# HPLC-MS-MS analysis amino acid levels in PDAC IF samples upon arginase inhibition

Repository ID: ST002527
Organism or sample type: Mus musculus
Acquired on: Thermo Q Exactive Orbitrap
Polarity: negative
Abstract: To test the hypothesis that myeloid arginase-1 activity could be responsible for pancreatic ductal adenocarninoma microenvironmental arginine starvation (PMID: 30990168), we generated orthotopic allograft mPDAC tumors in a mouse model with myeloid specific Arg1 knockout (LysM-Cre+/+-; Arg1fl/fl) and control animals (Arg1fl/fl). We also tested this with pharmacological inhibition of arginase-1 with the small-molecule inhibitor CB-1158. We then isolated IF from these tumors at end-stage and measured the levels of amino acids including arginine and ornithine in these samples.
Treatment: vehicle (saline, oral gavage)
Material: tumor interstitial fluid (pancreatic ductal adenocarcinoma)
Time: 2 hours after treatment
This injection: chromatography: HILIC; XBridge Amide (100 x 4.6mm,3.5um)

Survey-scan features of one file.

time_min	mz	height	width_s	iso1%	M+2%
4.70	158.127	2.3e4	23	-	-
4.73	261.813	3.4e5	39	-	-
4.73	182.930	8.4e4	25	-	-
4.73	156.998	7.8e4	12	-	-
4.73	383.244	7.1e4	26	-	-
4.73	175.025	6.9e4	20	-	-
4.73	191.858	5.1e4	32	-	-
4.73	190.859	5.0e4	32	-	-
4.73	380.715	4.5e4	25	-	-
4.73	353.706	4.0e4	28	-	-
4.73	148.970	3.9e4	52	-	-
4.73	226.830	3.9e4	22	-	-
4.73	443.644	3.1e4	25	-	-
4.73	192.856	2.9e4	30	-	-
4.73	357.142	2.6e4	17	-	-
4.73	130.093	2.0e4	25	-	-
4.75	245.895	1.6e5	14	-	-
4.75	130.992	1.1e5	43	-	-
4.75	216.880	1.1e5	22	-	-
4.75	141.012	8.8e4	65	-	-
4.75	156.984	4.7e4	9	-	-
4.75	141.062	3.0e4	44	-	-
4.75	198.908	2.0e4	16	-	-
4.75	180.088	1.9e4	26	-	-
4.78	243.899	4.3e5	14	-	-
4.78	225.927	1.3e5	25	-	-
4.78	141.012	7.2e4	35	-	-
4.78	124.984	5.2e4	44	-	-
4.78	184.927	4.3e4	28	-	-
4.78	267.091	2.6e4	13	-	-
4.78	297.869	2.6e4	7	-	-
4.78	113.036	2.5e4	29	-	-
4.80	197.808	4.4e5	17	-	-
4.80	257.819	7.6e4	12	-	-
4.80	218.876	6.9e4	22	-	-
4.80	201.802	3.9e4	22	-	-
4.80	134.891	3.8e4	19	-	-
4.80	198.840	2.3e4	10	-	-
4.83	300.922	7.8e5	14	6	-
4.83	259.813	3.9e5	36	-	-
4.83	195.811	3.8e5	14	-	-
4.83	199.805	2.1e5	22	-	-
4.83	255.822	8.0e4	20	-	-
4.83	465.167	5.2e4	12	-	-
4.83	353.074	4.6e4	13	-	-
4.83	134.889	4.4e4	33	-	-
4.83	136.899	4.2e4	22	-	-
4.83	369.229	4.0e4	29	-	-
4.83	335.001	2.8e4	17	-	-
4.83	157.062	2.7e4	10	-	-
4.83	186.114	2.4e4	32	-	-
4.83	201.982	2.4e4	12	-	-
4.83	130.082	1.8e4	26	-	-
4.85	60.020	4.3e4	7	-	-
4.85	183.139	1.6e4	13	-	-
4.87	288.157	1.5e5	29	19	-
4.90	401.241	8.6e4	25	27	-
4.90	89.038	3.5e4	26	-	-
4.92	158.939	6.7e5	39	-	-
4.92	169.834	4.8e5	23	-	-
4.92	303.072	9.1e4	22	-	-
4.92	161.914	8.2e4	36	-	-
4.92	156.998	7.6e4	20	-	-
4.92	61.990	5.9e4	23	-	-
4.92	173.829	5.0e4	22	-	-
4.92	156.938	1.9e4	9	-	-
4.92	99.926	1.7e4	19	-	-
4.95	167.837	3.6e5	25	-	-
4.95	167.878	2.3e5	31	-	-
4.95	171.832	2.2e5	26	-	-
4.95	169.878	1.9e5	61	-	-
4.95	158.871	1.1e5	55	-	-
4.95	159.939	9.8e4	38	-	-
4.95	109.004	6.3e4	54	-	-
4.95	223.798	6.3e4	25	-	-
4.95	138.890	5.9e4	36	-	-
4.95	162.866	4.3e4	55	-	-
4.95	60.020	4.0e4	10	-	-
4.95	225.796	3.4e4	29	-	-
4.95	156.945	2.9e4	36	-	-
4.95	280.200	2.9e4	18	-	-
4.95	151.051	2.0e4	12	-	-
4.95	277.184	1.9e4	15	-	-
4.97	236.953	2.2e4	6	-	-
4.97	134.852	2.0e4	21	-	-
4.99	122.072	2.2e4	35	-	-
4.99	87.020	1.8e4	12	-	-
5.02	114.936	3.3e5	28	-	-
5.02	236.017	2.9e4	19	-	-
5.02	143.054	2.4e4	23	-	-
5.02	150.002	2.3e4	10	-	-
5.02	161.936	1.7e4	10	-	-
5.04	112.999	2.2e4	23	-	-
5.04	86.025	2.0e4	25	-	-
5.04	180.840	2.0e4	9	-	-
5.04	267.091	1.9e4	9	-	-
5.07	176.843	2.9e4	25	-	-
5.07	123.057	2.6e4	22	-	-
5.07	209.118	1.8e4	32	-	-
5.09	221.801	4.2e4	32	-	-
5.09	62.001	3.3e4	44	-	-
5.09	165.067	1.8e4	18	-	-
5.09	196.853	1.7e4	9	-	-
5.12	135.895	8.3e5	39	4	29
5.12	132.900	3.6e5	39	-	-
5.12	339.327	2.4e4	15	-	-
5.12	146.046	2.0e4	13	-	-
5.12	169.041	1.9e4	13	-	-
5.14	153.869	1.7e5	45	-	-
5.14	248.973	1.5e5	68	-	-
5.14	155.866	1.1e5	41	-	-
5.14	172.843	2.4e4	28	-	-
5.14	66.011	2.2e4	23	-	-
5.14	237.002	1.8e4	9	-	-
5.17	263.016	4.4e4	17	-	-
5.17	263.891	2.3e4	16	-	-
5.19	162.940	7.7e5	36	-	-
5.19	116.929	7.5e5	22	-	-
5.19	236.873	3.1e4	16	-	-
5.19	79.030	2.2e4	16	-	-
5.21	73.030	5.4e5	198	-	-
5.21	164.938	6.1e4	22	-	-
5.24	158.912	6.4e5	54	-	-
5.24	143.992	2.6e5	60	-	-
5.24	159.965	2.5e5	48	-	-
5.24	219.015	2.1e5	26	-	-
5.24	160.868	7.8e4	55	-	-
5.24	124.002	6.8e4	124	-	-
5.24	171.874	6.8e4	61	-	-
5.24	193.087	4.0e4	70	-	-
5.24	192.067	2.1e4	34	-	-
5.26	160.912	5.8e5	44	-	-
5.26	121.944	3.8e5	9	-	-
5.26	137.918	3.0e5	12	-	-
5.26	91.030	2.7e5	101	-	-
5.26	191.108	6.8e4	29	-	-
5.26	63.993	6.8e4	60	-	-
5.26	287.002	5.9e4	12	-	-
5.26	209.854	5.2e4	10	-	-
5.26	285.783	5.2e4	7	-	-
5.26	343.742	5.2e4	6	-	-
5.26	105.960	5.1e4	61	-	-
5.26	283.786	4.7e4	10	-	-
5.26	211.851	4.3e4	7	-	-
5.26	254.015	4.2e4	55	-	-
5.26	146.025	3.9e4	105	-	-
5.26	193.880	3.4e4	6	-	-
5.26	62.985	3.3e4	51	-	-
5.26	97.041	3.3e4	54	-	-
5.26	65.016	2.9e4	17	-	-
5.26	182.989	2.7e4	29	-	-
5.26	311.975	2.6e4	25	-	-
5.29	92.928	8.4e5	7	-	-
5.29	94.925	5.2e5	7	-	-
5.29	134.944	4.6e5	7	-	-
5.29	130.957	4.4e5	6	-	-
5.29	118.970	3.9e5	9	-	-
5.29	69.009	2.7e5	97	-	-
5.29	173.004	2.3e5	11	-	-
5.29	254.968	2.1e5	7	-	-
5.29	238.994	1.6e5	7	-	-
5.29	85.005	9.2e4	74	-	-
5.29	175.001	8.1e4	7	-	-
5.29	94.030	4.5e4	60	-	-
5.29	142.041	3.8e4	163	-	-
5.29	100.004	3.6e4	22	-	-
5.29	141.024	2.9e4	25	-	-
5.31	173.009	7.7e5	10	6	-
5.31	99.009	5.8e5	10	-	-
5.31	111.009	5.3e5	10	-	-
5.31	393.278	5.3e5	9	23	29
5.31	85.030	4.1e5	12	-	-
5.31	135.945	4.0e5	6	-	-
5.31	115.004	3.7e5	19	-	-
5.31	117.929	3.5e5	7	-	-
5.31	347.026	3.5e5	7	-	-
5.31	135.971	2.9e5	41	-	-
5.31	98.025	2.7e5	13	-	-
5.31	216.015	2.4e5	7	-	-
5.31	172.958	2.0e5	9	-	-
5.31	391.978	1.7e5	9	-	-
5.31	137.941	1.5e5	6	-	-
5.31	311.169	1.5e5	9	-	-
5.31	114.934	1.4e5	7	-	-
5.31	156.001	1.3e5	17	-	-
5.31	277.007	1.0e5	6	-	-
5.31	94.981	8.2e4	12	-	-
5.31	393.975	7.0e4	4	-	-
5.31	297.153	7.0e4	4	-	-
5.31	118.927	6.5e4	6	-	-
5.31	226.012	2.9e4	6	-	-
5.33	165.019	7.9e5	7	7	-
5.33	267.197	4.3e5	6	-	-
5.33	313.239	3.9e5	7	-	-
5.33	177.041	2.8e5	7	-	-
5.33	301.052	2.4e5	7	-	-
5.33	151.040	2.4e5	6	-	-
5.33	269.212	2.2e5	10	-	-
5.33	293.176	2.1e5	6	-	-
5.33	205.160	2.0e5	46	20	-
